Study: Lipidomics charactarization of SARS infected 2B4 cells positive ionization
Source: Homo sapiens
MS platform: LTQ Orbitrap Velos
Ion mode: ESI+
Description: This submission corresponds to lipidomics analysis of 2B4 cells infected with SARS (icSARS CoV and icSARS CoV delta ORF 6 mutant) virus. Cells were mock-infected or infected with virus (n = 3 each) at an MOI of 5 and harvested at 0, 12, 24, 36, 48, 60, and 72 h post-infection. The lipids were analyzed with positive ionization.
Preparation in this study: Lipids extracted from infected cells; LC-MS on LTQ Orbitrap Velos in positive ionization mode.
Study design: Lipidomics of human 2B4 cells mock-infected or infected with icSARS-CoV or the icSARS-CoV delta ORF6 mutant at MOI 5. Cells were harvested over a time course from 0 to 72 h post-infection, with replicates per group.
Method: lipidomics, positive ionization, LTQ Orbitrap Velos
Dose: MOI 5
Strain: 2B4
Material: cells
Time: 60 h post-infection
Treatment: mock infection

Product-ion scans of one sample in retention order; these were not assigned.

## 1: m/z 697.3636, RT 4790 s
686.1082	5
680.4656	67
679.6763	34
669.1745	5
641.5026	5
638.5983	3
637.2171	12
619.6118	4
613.6228	5
599.5916	14
577.5467	4
573.4847	17
551.5496	5
517.6949	6
502.5211	4
465.2785	4
424.8562	4
415.2664	3
339.9150	20
323.3648	68
312.2953	20
311.2946	100

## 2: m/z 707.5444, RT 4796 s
693.3801	2
690.3723	8
689.7136	13
688.6306	3
648.7561	3
647.3543	2
606.3307	7
587.7803	4
583.6736	4
581.2363	11
456.1509	2
291.3256	2
266.3255	3
186.2271	3
185.1071	16
184.0023	100

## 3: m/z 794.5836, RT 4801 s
777.6825	13
776.8615	7
736.6774	3
735.6913	41
653.6142	100
652.8140	4
632.7830	4
614.8510	6
611.7303	4
577.5800	4
551.6034	14
549.5198	26
537.4304	12
535.5970	10
523.4935	42
521.5535	26
495.6005	13
459.2605	13
457.2815	10
264.3317	3
199.1285	5
184.0455	64

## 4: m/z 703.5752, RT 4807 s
695.2384	2
685.6107	23
605.5035	3
365.2233	15
364.2678	17
340.3549	6
339.3220	2
184.0054	100

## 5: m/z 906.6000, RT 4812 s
889.9384	56
888.4095	44
847.7020	38
821.6571	100
770.6649	15
747.6085	34
683.7451	15
677.4915	16
633.7961	47
626.6359	18
607.6557	73
606.6136	39
605.6511	94
604.8785	13
603.6259	33
579.5391	47
577.5435	32
496.6029	13
489.4580	19
450.2413	16
288.0582	15
283.3223	13

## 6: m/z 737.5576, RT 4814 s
719.8130	44
711.0922	14
701.7200	17
691.3061	6
677.5496	12
663.5448	44
639.6017	6
614.5662	10
613.7700	22
597.8494	9
552.5780	15
549.7979	7
527.4854	18
523.2861	6
519.3273	15
481.0144	11
475.3507	14
455.4394	8
379.2495	15
323.2395	11
263.2837	100
186.1644	7

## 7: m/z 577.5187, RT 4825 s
577.5103	100
569.0321	8
560.4851	4
559.5277	5
521.6392	3
503.5291	13
341.3329	2
321.2117	12
303.2053	3
297.3104	2
267.2409	2
265.2155	51
255.0281	2
247.2366	13
239.2007	29
237.2134	4
221.2108	4
219.2146	2
165.1203	4
151.1029	3
149.1081	4
135.1287	6

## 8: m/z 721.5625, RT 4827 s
704.5900	48
703.7936	19
677.4998	5
663.1445	3
661.5686	34
649.1018	2
636.6597	3
623.5417	3
609.3832	2
606.4791	40
597.5816	15
596.4034	8
595.3481	65
585.4228	2
580.6170	10
576.7908	2
469.3177	3
465.5497	4
305.3491	2
198.1913	3
184.9365	25
184.0042	100

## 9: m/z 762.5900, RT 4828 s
745.4607	3
744.5955	3
621.5750	5
577.6101	19
385.3652	3
378.3091	7
186.0520	9
185.0061	23
184.0081	100

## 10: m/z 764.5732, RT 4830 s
756.0249	5
747.7111	6
746.8625	22
728.9685	10
721.6400	7
704.7100	7
687.8346	6
679.5991	4
675.5630	9
663.3701	4
640.7412	4
624.3787	6
623.5466	100
579.6180	6
578.6032	8
521.4817	7
493.4539	20
465.4133	4
387.4724	7
378.3183	18
185.1000	6
184.0679	12

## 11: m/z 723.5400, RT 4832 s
706.5514	23
705.6390	7
696.4236	3
664.5736	13
663.6162	5
625.7216	5
608.5826	2
600.6063	7
599.6190	100
597.4074	5
577.6760	11
450.4408	3
394.8814	3
386.1249	4
365.2996	4
364.3173	18
360.2688	3
327.3968	3
298.7548	3
249.2381	2
235.1739	4
201.2319	2

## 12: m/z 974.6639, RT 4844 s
957.8925	74
929.6875	37
928.9370	54
890.0814	35
869.6682	46
855.4851	93
838.6342	54
783.6129	35
752.5834	95
750.9138	60
711.6078	34
703.5511	49
690.2827	71
675.7721	85
660.4606	45
655.7717	100
627.6999	48
603.7367	39
602.4832	49
575.7538	48
368.3661	50
198.1260	36

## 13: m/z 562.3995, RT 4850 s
546.1746	7
545.4268	19
544.5682	100
527.2552	10
503.1135	7
476.2141	6
475.4969	13
464.5273	8
450.4172	21
447.1667	11
431.3309	6
428.2200	13
421.2046	6
344.8034	7
340.3319	6
337.2631	7
325.3431	8
293.3566	6
281.3201	14
279.2098	13
263.9204	11
238.1809	6

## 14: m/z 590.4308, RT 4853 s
580.9629	3
574.5108	3
573.4241	100
572.5471	15
571.8297	2
531.4141	2
530.3542	4
398.3228	4
335.3856	3
255.2097	2

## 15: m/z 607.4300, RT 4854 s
598.6370	5
589.5932	4
552.4418	3
551.3326	100
533.5389	2
495.3526	11
321.2778	2
268.2897	3
267.3173	12
266.2565	11
265.2162	11
248.2611	5

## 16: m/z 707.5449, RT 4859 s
690.4246	9
689.4611	18
665.3107	3
647.6607	4
637.3448	3
633.6156	3
609.6722	5
606.4483	7
602.1821	5
595.5899	2
587.7224	4
583.5934	3
581.4761	6
580.4120	16
523.5806	4
478.4409	4
426.8310	4
269.2476	3
255.2898	5
221.0807	2
185.1155	24
183.9932	100

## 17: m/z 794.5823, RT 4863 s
777.6965	12
776.9583	4
736.6234	8
735.5837	44
689.6166	6
654.4817	4
653.6562	100
632.6224	4
614.8397	10
577.5994	6
551.5898	8
549.6039	28
537.6920	9
535.5979	7
523.5057	40
521.5316	32
509.6511	5
495.5143	6
465.1921	5
459.3836	7
457.3802	4
184.0218	65

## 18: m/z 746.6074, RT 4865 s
729.5963	4
728.6498	4
704.5787	3
703.5373	12
606.3699	2
605.5609	100
604.7026	2
183.9914	87

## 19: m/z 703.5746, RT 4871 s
686.6686	3
685.6585	19
605.5717	3
365.2331	16
364.2092	21
340.3083	4
339.2838	5
184.0207	100

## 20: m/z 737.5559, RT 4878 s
720.7562	24
719.6008	38
663.6251	43
639.6801	10
614.5877	21
613.6733	20
611.5144	25
604.6125	11
601.6290	54
591.5277	13
561.3805	13
527.5282	11
519.4990	13
481.3301	12
475.3718	12
399.3300	12
379.3420	16
294.1216	9
263.2974	100
245.2766	15
210.9744	8
184.1020	21

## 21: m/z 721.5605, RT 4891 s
704.5605	33
703.9053	18
703.0740	6
679.4359	3
665.4460	5
661.6016	31
624.6944	4
606.4241	39
604.1429	4
597.4739	11
595.3845	60
592.5687	6
581.5959	3
580.6349	7
579.5328	4
536.4639	3
469.2943	5
466.5107	4
437.5188	4
311.3516	4
184.9940	16
184.0463	100

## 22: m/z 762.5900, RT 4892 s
744.6515	5
719.5752	3
621.6107	4
577.5296	21
378.2798	3
186.0394	8
184.9846	25
183.9992	100

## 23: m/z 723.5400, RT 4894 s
714.8554	5
706.5455	31
705.4305	11
695.1982	4
664.4672	9
663.4387	5
625.5526	10
609.4622	3
608.5615	8
600.5016	5
599.5659	100
597.5139	5
587.5769	5
577.6083	7
365.3956	9
364.3091	22
360.2662	3
325.2697	2
309.1435	3
269.0929	2
184.1180	2

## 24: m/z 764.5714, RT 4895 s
747.5613	10
746.7707	8
721.5607	6
705.6093	13
641.7580	5
627.5674	3
623.5419	100
579.6637	13
577.6589	3
526.3657	3
519.5356	5
509.6681	4
508.5928	7
507.3189	5
493.4601	16
478.3159	3
467.3629	6
378.2733	25
289.2629	4
186.1300	4
185.1647	5
184.0453	15

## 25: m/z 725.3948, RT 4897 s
708.4970	13
707.8159	33
682.5625	4
666.4996	100
665.5305	3
638.6257	2
627.6475	17
605.7841	3
601.5269	8
594.4542	2
591.0239	4
579.6104	3
542.5567	2
475.3116	3
365.2648	68
364.2543	71
362.3155	23
361.3684	12
351.3461	49
340.0246	5
333.2797	3
270.1113	3

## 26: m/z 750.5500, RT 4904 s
733.4014	3
732.5201	35
707.6187	3
626.5461	5
609.5867	12
507.4724	3
392.2987	34
391.3718	2
390.2776	74
387.3310	45
366.3192	2
365.2632	7
364.2436	100
361.2507	16
359.3397	9
266.2729	3
184.0730	6

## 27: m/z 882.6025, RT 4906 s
865.5192	30
847.8251	25
846.6655	9
823.8506	12
797.7060	11
741.6279	10
627.6107	15
626.5809	17
625.6620	40
624.5947	9
623.5944	35
622.5694	100
621.4637	12
609.7203	16
601.5103	21
600.5466	24
599.5060	40
581.6635	11
580.7492	19
538.4730	12
287.0123	39
184.0912	13

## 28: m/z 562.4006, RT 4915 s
545.3697	42
544.3809	100
504.2716	7
501.4901	8
488.8373	9
485.4771	14
475.3459	6
474.2796	6
393.0851	11
377.6563	9
347.1885	9
341.2536	9
314.2269	7
312.1802	6
307.1248	7
280.1914	10
279.3271	21
265.2686	5
214.7549	9
207.1472	9
205.1821	4
147.1160	7

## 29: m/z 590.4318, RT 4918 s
582.1144	6
581.4014	2
573.4820	100
572.3796	14
530.4722	5
527.3493	4
477.1758	2
282.3446	2
255.1206	3
251.1597	2
177.0303	2

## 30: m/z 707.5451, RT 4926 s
690.4702	2
689.3840	10
679.3393	3
672.5825	2
663.5005	3
645.8325	4
606.4033	3
592.4762	13
583.6149	3
581.3923	5
580.4184	3
524.2795	2
497.4333	2
437.6714	2
435.5102	2
398.7497	3
185.0411	13
184.0461	100

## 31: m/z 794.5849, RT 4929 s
777.6459	20
776.7529	11
736.6548	4
735.6222	34
653.5907	100
632.7676	5
614.6807	9
577.6398	7
551.5819	13
549.5728	21
537.5594	5
535.4897	18
523.4666	61
521.4719	38
495.4985	10
463.2502	4
459.1344	7
457.2945	9
437.2388	4
264.2782	4
184.9519	8
183.9922	73

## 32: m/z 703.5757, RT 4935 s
695.1064	3
686.6570	5
685.5739	25
605.6135	5
583.5106	2
463.1571	3
365.2702	20
364.3372	17
340.3575	3
339.3401	5
184.0146	100

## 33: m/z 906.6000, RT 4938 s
889.8820	13
846.8719	8
821.6932	100
763.9148	5
761.5374	6
747.6969	8
693.6447	7
661.7705	9
651.7065	5
646.9160	6
633.6295	25
624.3810	6
607.7288	19
606.6472	11
605.6882	50
604.8639	10
603.7920	5
579.5901	22
578.6166	14
577.6827	11
287.1231	13
283.0826	5

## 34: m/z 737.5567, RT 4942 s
720.6111	11
719.6757	28
695.6620	5
694.5648	4
679.3947	8
669.5510	7
665.0057	7
663.5398	11
625.6115	4
622.5903	6
617.6139	7
613.6754	10
601.6089	17
592.8843	6
591.5700	6
583.6213	5
509.5091	7
490.8561	5
475.4037	9
429.3618	5
263.2910	100
184.1445	11

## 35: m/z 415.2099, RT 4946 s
397.3184	6
295.0599	26
279.1933	3
277.0719	10
247.1119	3
133.1076	4
126.9746	8
119.0318	100
97.0937	2

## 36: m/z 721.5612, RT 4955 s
704.6047	25
703.9326	17
693.5314	3
675.3867	5
665.9138	3
662.5049	8
661.5850	20
658.5752	4
623.7969	5
606.3789	83
597.5870	17
596.4224	5
595.3293	53
590.7499	4
581.4644	3
580.6158	7
551.4337	3
469.4615	5
465.3738	4
451.2112	4
185.1485	12
184.0925	100

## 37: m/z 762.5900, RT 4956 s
745.1955	3
744.3109	3
719.5711	3
621.6856	5
577.5339	28
506.3455	3
378.2814	3
186.1356	9
185.0246	34
184.0163	100

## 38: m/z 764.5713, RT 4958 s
746.6476	15
721.4438	6
711.3999	5
683.4180	5
679.2737	4
641.4491	7
634.3526	4
624.5167	5
623.5581	100
609.5963	4
605.3852	5
579.5273	18
535.5542	4
508.6674	4
507.4822	4
493.5586	14
404.2875	6
387.3885	8
378.3473	14
186.0822	4
184.9533	6
184.0790	21

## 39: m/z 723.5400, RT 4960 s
714.7057	5
707.4332	4
706.6239	19
705.9062	12
681.5649	4
664.5092	8
637.3605	2
628.4268	3
625.6024	6
599.5662	100
597.4792	3
596.5337	4
577.5848	9
461.2409	3
382.3553	2
369.3301	3
365.3040	11
364.2982	11
360.3072	3
359.3722	4
262.8703	3
249.2443	5

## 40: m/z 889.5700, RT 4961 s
872.8549	20
871.5750	20
827.9075	20
804.6616	12
803.2436	14
774.4913	16
772.6013	25
758.7393	77
722.6328	12
629.6440	100
628.7093	48
627.6512	27
607.6526	30
607.0211	15
604.5444	12
590.6459	21
589.5474	32
583.4647	23
505.3325	32
285.0260	13
284.0939	48
283.0309	56

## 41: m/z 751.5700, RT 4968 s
734.5529	9
733.5812	66
732.4795	19
709.5903	12
708.5915	7
653.5256	16
628.5757	10
627.6168	48
610.6462	26
605.5170	14
393.2750	15
392.3526	43
391.3605	38
390.3588	72
388.3254	42
387.3103	24
365.2708	74
364.2997	100
362.1901	9
361.3571	15
359.3043	15
277.2775	7

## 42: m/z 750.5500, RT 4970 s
732.6342	42
718.6469	2
707.5731	13
663.7810	3
652.7108	3
626.6821	9
609.6060	10
591.5991	2
479.4070	5
392.3536	33
391.3315	5
390.2521	66
387.2537	37
366.2788	2
365.3152	3
364.2018	100
361.2693	23
359.2821	7
266.3244	3
184.0579	2

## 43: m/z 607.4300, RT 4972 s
598.5551	5
590.6635	4
589.7145	6
552.3771	3
551.3784	100
532.6249	8
495.3633	10
322.2503	6
321.3454	2
279.2765	4
268.2586	6
267.3031	10
266.2826	19
265.2513	18
249.1547	3
248.2053	4
206.1434	2
151.1456	3
135.0808	5

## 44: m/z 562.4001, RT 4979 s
546.1920	12
545.4490	22
544.5928	100
534.3472	8
530.9182	21
516.4721	14
503.0157	10
475.1784	11
464.4719	9
432.2584	9
420.0350	8
400.3856	12
399.3194	13
372.3394	15
326.2484	12
290.1545	17
281.2304	15
280.1617	15
279.1642	14
255.2835	9
208.0776	8
167.2082	7

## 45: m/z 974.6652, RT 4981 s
956.7917	45
919.0598	10
889.7383	17
859.5512	17
843.7312	22
838.6943	26
692.7364	7
689.7944	11
675.6797	25
655.7878	100
551.6188	11
457.3941	8
396.8044	6
374.0777	7
362.3460	24
357.1175	19
341.3804	10
309.9979	7
303.0424	13
265.2413	12
262.0831	34

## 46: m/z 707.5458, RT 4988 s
691.5121	5
689.6056	12
688.2656	2
647.4011	4
606.4891	3
595.4973	3
592.4073	8
583.5428	8
582.5202	2
581.4194	18
580.5652	14
497.4393	3
479.3692	5
422.7707	3
397.3619	2
350.2675	3
337.3601	2
284.3546	3
236.2309	2
186.0735	9
185.0332	17
184.0122	100

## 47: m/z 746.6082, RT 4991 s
729.6554	3
704.6016	3
703.5800	15
623.6740	3
605.5806	100
604.6671	2
185.0419	3
184.0333	86

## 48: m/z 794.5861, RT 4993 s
777.6041	16
776.7198	5
736.6066	5
735.5694	40
654.5613	5
653.5747	100
632.7264	4
614.6947	9
577.6068	8
551.5632	13
549.5652	19
537.6033	8
535.5565	16
523.4612	75
521.5316	24
509.4987	6
495.5285	21
459.3069	6
457.2921	13
438.3705	4
437.3785	4
184.0184	73

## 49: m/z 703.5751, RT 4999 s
703.5791	5
686.5607	3
685.6379	21
605.6913	3
365.2309	12
364.3275	19
340.3417	4
339.3703	3
184.8875	3
184.0157	100

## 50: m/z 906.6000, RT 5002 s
906.5921	77
890.0919	40
821.7343	100
819.5837	19
817.1309	12
775.7757	12
760.6779	13
747.6832	19
746.6870	18
646.5848	76
627.7665	12
626.6572	18
625.1246	23
624.2792	17
607.6847	37
606.6617	47
605.5909	46
579.7032	11
577.6034	17
504.4482	15
475.8879	21
435.3387	12

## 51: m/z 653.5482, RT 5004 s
636.4954	30
635.6676	87
634.9028	17
385.3983	14
370.2834	22
369.2863	57
367.3561	51
342.4204	17
341.3179	100
313.3216	15
295.2560	23
267.1922	28
227.2149	19
213.1157	16
203.0991	14
201.1696	17
187.0149	18
185.1686	24
171.1019	36
159.0863	19
157.0476	15
147.1075	15

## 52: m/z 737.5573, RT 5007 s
737.5649	68
720.5164	12
719.6753	15
677.3928	10
663.4185	48
618.6624	7
608.4880	11
607.4831	10
601.5175	23
596.4726	15
591.6367	30
519.3394	19
475.3719	10
455.2817	8
377.3775	7
301.2822	6
284.1913	8
265.0049	6
263.1867	100
245.2031	7
211.1027	10
183.9839	7

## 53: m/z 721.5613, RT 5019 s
704.4250	50
703.5204	29
686.5148	5
661.6080	36
623.5886	4
606.4681	57
597.3799	12
596.3364	5
595.4651	75
592.4598	5
581.4281	8
580.6523	16
483.7338	3
469.3104	11
465.4269	4
454.3043	4
437.2308	3
417.3584	4
395.3660	5
336.2998	5
185.0865	17
184.0023	100

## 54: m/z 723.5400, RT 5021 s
714.6494	5
706.5092	18
705.4827	16
663.6473	5
625.5801	14
608.5688	5
599.6345	100
597.4028	9
596.3353	3
562.5457	4
532.8646	5
471.2746	3
415.4171	3
366.2108	2
365.2327	16
364.3064	10
360.3394	2
337.3434	2
331.3261	2
329.0026	5
249.2450	5
184.0956	4

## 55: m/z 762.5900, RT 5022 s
745.3709	4
744.5656	3
719.5148	2
621.6332	7
577.5977	29
378.2993	12
186.0775	9
184.9919	27
183.9983	100

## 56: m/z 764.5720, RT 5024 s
747.9104	8
746.6779	8
705.6199	9
704.6512	5
703.8481	12
663.4609	7
640.7343	9
629.6550	9
624.3322	7
623.6065	100
621.3596	5
594.6107	5
579.5798	12
577.5986	8
521.4214	13
510.1230	5
507.4849	7
493.5297	24
492.8241	5
406.3577	6
378.3317	26
184.0852	52

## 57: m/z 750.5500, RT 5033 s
732.6133	37
714.5918	2
707.5529	15
626.5837	13
609.6393	15
392.2697	26
391.2117	4
390.2413	57
387.3690	46
366.1366	2
364.9594	8
364.2255	100
361.3409	15
359.3511	5
266.2925	3
185.1961	2
184.0433	5

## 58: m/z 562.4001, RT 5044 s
554.3523	13
545.4644	51
544.3891	100
542.2413	10
539.9516	11
535.2209	14
532.4665	14
526.4613	8
519.0189	11
508.5017	9
502.6814	10
489.5191	9
469.4297	10
443.3858	7
436.9416	27
404.2866	10
358.2778	7
325.2729	14
292.3479	14
280.3098	15
232.1042	11
182.1846	7

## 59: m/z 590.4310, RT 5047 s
573.3583	100
560.3871	3
475.4987	3
447.3858	3
319.2771	2
291.2126	3
265.1757	4
221.1879	2

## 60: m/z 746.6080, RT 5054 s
703.5888	11
605.5746	100
184.9339	3
184.0338	80

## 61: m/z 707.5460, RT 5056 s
690.5519	5
689.7479	22
673.6585	7
673.0167	6
665.4612	6
661.5688	2
660.1306	2
609.5674	4
606.4943	10
592.4943	4
589.6897	3
587.5604	4
583.6312	7
581.4607	10
566.4484	2
521.5289	3
434.3651	3
427.3588	2
210.1121	3
185.0678	24
184.0123	100

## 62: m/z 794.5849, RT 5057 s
777.4958	20
736.6078	6
735.6301	34
653.5305	100
632.7072	6
614.6670	11
577.5614	10
563.5312	4
551.5868	10
549.4704	23
537.5668	13
535.5120	10
523.4918	53
522.8020	4
521.5826	24
509.5557	6
495.5458	12
464.2934	5
459.3619	5
457.3246	4
439.3047	5
184.0726	63

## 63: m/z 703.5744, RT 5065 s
686.5793	2
685.5140	18
605.6370	6
391.3120	2
365.2851	13
364.2492	16
340.3151	5
339.2735	4
184.8398	4
184.0332	100
